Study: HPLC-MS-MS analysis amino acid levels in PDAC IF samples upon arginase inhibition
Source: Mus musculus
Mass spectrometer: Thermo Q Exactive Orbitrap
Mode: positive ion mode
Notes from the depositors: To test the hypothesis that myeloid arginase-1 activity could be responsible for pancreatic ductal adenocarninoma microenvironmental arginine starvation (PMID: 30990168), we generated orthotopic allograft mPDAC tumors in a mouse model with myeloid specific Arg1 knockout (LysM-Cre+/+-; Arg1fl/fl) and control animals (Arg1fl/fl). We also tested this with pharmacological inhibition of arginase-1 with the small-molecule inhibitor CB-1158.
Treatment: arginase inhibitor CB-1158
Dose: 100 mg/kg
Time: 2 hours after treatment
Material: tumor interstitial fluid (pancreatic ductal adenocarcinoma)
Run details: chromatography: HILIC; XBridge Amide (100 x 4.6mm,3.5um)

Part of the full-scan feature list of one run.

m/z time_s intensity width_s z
158.0897 427 3.3e5 8 -
190.9962 427 3.1e5 10 -
140.1247 427 2.9e5 7 -
274.0812 427 2.9e5 8 -
199.1161 427 2.9e5 10 -
149.0594 427 2.4e5 8 -
167.0833 427 2.3e5 8 -
114.0724 427 2.3e5 7 -
236.0508 427 2.1e5 10 -
100.0756 427 2.1e5 47 -
131.0492 427 2.0e5 10 -
177.1195 427 1.9e5 8 -
249.0606 427 1.9e5 7 -
226.0238 427 1.6e5 8 -
166.0114 427 1.5e5 10 -
190.0859 427 1.5e5 10 -
166.1624 427 1.5e5 10 -
454.7433 427 1.5e5 8 -
264.0538 427 1.4e5 6 -
210.0495 427 1.3e5 7 -
252.0248 427 9.3e4 7 -
296.0629 427 8.7e4 7 -
309.9833 427 7.8e4 7 -
312.0370 427 7.2e4 7 -
197.9600 427 6.9e4 34 -
208.1620 427 6.1e4 36 -
238.9868 427 5.8e4 18 -
286.1502 427 5.5e4 10 -
181.0970 427 3.7e4 19 -
130.0650 428 6.7e5 13 -
229.1542 428 5.1e5 11 1
166.0939 428 4.3e5 8 -
207.1122 428 2.9e5 10 -
231.0836 428 2.6e5 8 -
166.0963 428 1.7e5 7 -
205.1047 428 1.6e5 9 -
432.7301 428 1.4e5 14 2
166.1610 428 1.3e5 10 -
346.3306 428 1.3e5 26 -
239.1485 428 8.0e4 29 -
244.1904 428 7.3e4 34 -
87.0915 428 6.0e4 13 -
109.0759 428 5.8e4 26 -
294.0094 428 5.7e4 7 -
242.0995 430 9.3e5 8 -
180.1452 430 9.2e5 20 -
139.1233 430 8.3e5 20 -
258.0734 430 7.4e5 7 -
209.0916 430 5.8e5 10 -
209.1017 430 3.8e5 10 -
278.1705 430 3.0e5 7 -
226.1278 430 2.2e5 8 -
139.1292 430 1.8e5 7 -
247.0572 430 1.7e5 8 -
271.0961 430 1.7e5 8 -
101.1072 430 1.6e5 8 -
287.1249 430 1.4e5 13 -
176.1282 430 1.0e5 8 -
200.1643 430 9.9e4 36 -
255.1186 430 9.2e4 11 -
478.1957 430 7.5e4 11 -
125.1070 430 7.4e4 21 -
202.1076 430 7.1e4 13 -
363.1475 430 6.5e4 8 -
230.0330 430 5.6e4 7 -
110.0599 430 5.6e4 16 -
84.0443 430 4.8e4 21 -
443.1931 430 4.1e4 8 -
339.1321 431 8.0e5 10 1
140.1251 431 6.3e5 18 -
80.9477 431 6.0e5 36 -
155.0869 431 3.4e5 17 -
139.1096 431 2.2e5 14 -
176.0292 431 1.8e5 13 -
418.2046 431 1.7e5 10 -
197.1755 431 1.7e5 11 -
408.1775 431 1.4e5 7 -
292.1320 431 9.1e4 11 -
304.1655 431 7.1e4 7 -
267.9889 431 6.7e4 11 -
170.1173 431 6.5e4 31 -
123.0915 431 5.4e4 16 -
111.0551 431 5.1e4 24 -
123.9405 431 4.6e4 20 -
75.0552 431 4.3e4 16 -
146.1173 432 7.0e5 10 -
317.2175 432 4.3e5 9 1
305.1619 432 3.2e5 9 -
170.0809 432 1.9e5 10 -
246.0903 432 1.2e5 9 -
332.1460 432 1.1e5 7 -
132.8117 432 8.7e4 14 -
160.0966 432 8.6e4 32 -
131.3969 432 8.4e4 18 -
116.8907 432 7.1e4 20 -
172.8514 432 5.5e4 21 -
301.1515 434 4.4e5 11 -
259.1648 434 3.9e5 9 -
223.0338 434 2.0e5 9 -
260.9896 434 1.7e5 7 -
332.3223 434 1.6e5 14 -
412.1397 434 1.4e5 16 -
132.1427 434 1.3e5 15 -
245.0155 434 1.2e5 7 -
339.1630 434 1.1e5 9 -
127.0155 434 9.6e4 6 -
376.9680 434 9.1e4 17 -
138.3570 434 8.9e4 16 -
259.1048 434 8.7e4 6 -
139.8853 434 8.5e4 14 -
152.9747 434 8.0e4 9 -
276.9635 434 6.4e4 6 -
182.0808 434 6.3e4 30 -
246.7837 434 5.4e4 10 -
180.1014 434 5.1e4 11 -
230.1382 435 6.8e5 9 1
136.0617 435 3.5e5 139 -
318.1903 435 1.9e5 14 -
246.2060 435 1.9e5 26 -
187.0363 435 1.6e5 14 -
139.1629 435 1.3e5 20 -
360.9945 435 8.9e4 13 -
143.0814 435 6.9e4 18 -
160.1158 435 6.9e4 24 -
491.7619 435 6.8e4 10 -
217.1179 435 6.5e4 7 -
138.0912 435 6.2e4 10 -
172.1329 435 5.8e4 24 -
208.1328 435 3.8e4 11 -
287.0624 437 7.7e5 16 1
307.1215 437 7.0e5 10 1
104.0704 437 3.5e5 38 -
334.2217 437 3.0e5 10 1
132.0474 437 3.0e5 21 -
139.1276 437 2.8e5 18 -
470.3691 437 2.5e5 10 -
273.0477 437 2.3e5 14 -
262.2009 437 1.9e5 26 -
485.1897 437 1.9e5 13 -
132.1184 437 1.9e5 17 -
279.1334 437 1.4e5 13 -
228.1955 437 1.4e5 27 -
219.1358 437 1.4e5 11 -
276.1006 437 1.2e5 7 -
132.0870 437 1.2e5 14 -
139.1326 437 1.1e5 18 -
169.1332 437 9.8e4 27 -
340.0062 437 8.4e4 6 -
228.2259 437 8.4e4 20 -
260.1250 437 7.6e4 13 -
334.1534 437 5.9e4 6 -
245.0893 437 5.9e4 6 -
321.0754 437 5.7e4 11 -
60.7737 437 5.3e4 11 -
157.0966 437 5.1e4 8 -
93.0649 437 4.9e4 27 -
148.0965 438 7.6e5 10 -
124.0869 438 3.1e5 25 -
187.0572 438 2.7e5 7 -
331.9876 438 2.3e5 13 -
132.1200 438 1.8e5 17 -
175.0012 438 1.5e5 31 -
172.0963 438 1.4e5 14 -
182.1022 438 1.1e5 10 -
410.7176 438 1.1e5 8 -
159.1487 438 9.6e4 8 -
188.1753 438 9.1e4 20 -
88.1119 438 7.3e4 30 -
441.1381 438 7.2e4 8 -
184.1805 438 6.7e4 42 -
213.1229 438 5.1e4 29 -
124.9995 438 4.9e4 9 -
138.1217 439 7.5e5 11 -
141.1230 439 6.6e5 20 -
137.1123 439 2.9e5 20 -
91.1067 439 2.9e5 18 -
88.0756 439 2.6e5 147 -
203.0314 439 2.3e5 7 -
419.1568 439 2.3e5 8 -
375.1966 439 2.2e5 14 -
246.1330 439 2.0e5 10 -
274.1643 439 2.0e5 10 -
91.1130 439 1.8e5 23 -
74.0865 439 1.5e5 8 -
240.1202 439 1.0e5 7 -
167.0125 439 9.8e4 11 -
154.2152 439 8.6e4 11 -
256.0941 439 8.6e4 10 -
171.1125 439 8.5e4 11 -
192.0686 439 7.8e4 6 -
215.1386 439 7.0e4 18 -
368.1805 439 6.9e4 14 -
160.1808 439 6.3e4 6 -
85.0275 439 5.8e4 7 -
198.0524 439 5.1e4 15 -
120.0557 439 3.4e4 11 -
276.1800 441 7.2e5 10 1
132.0976 441 6.5e5 6 -
138.1052 441 3.6e5 10 -
132.0612 441 1.1e5 11 -
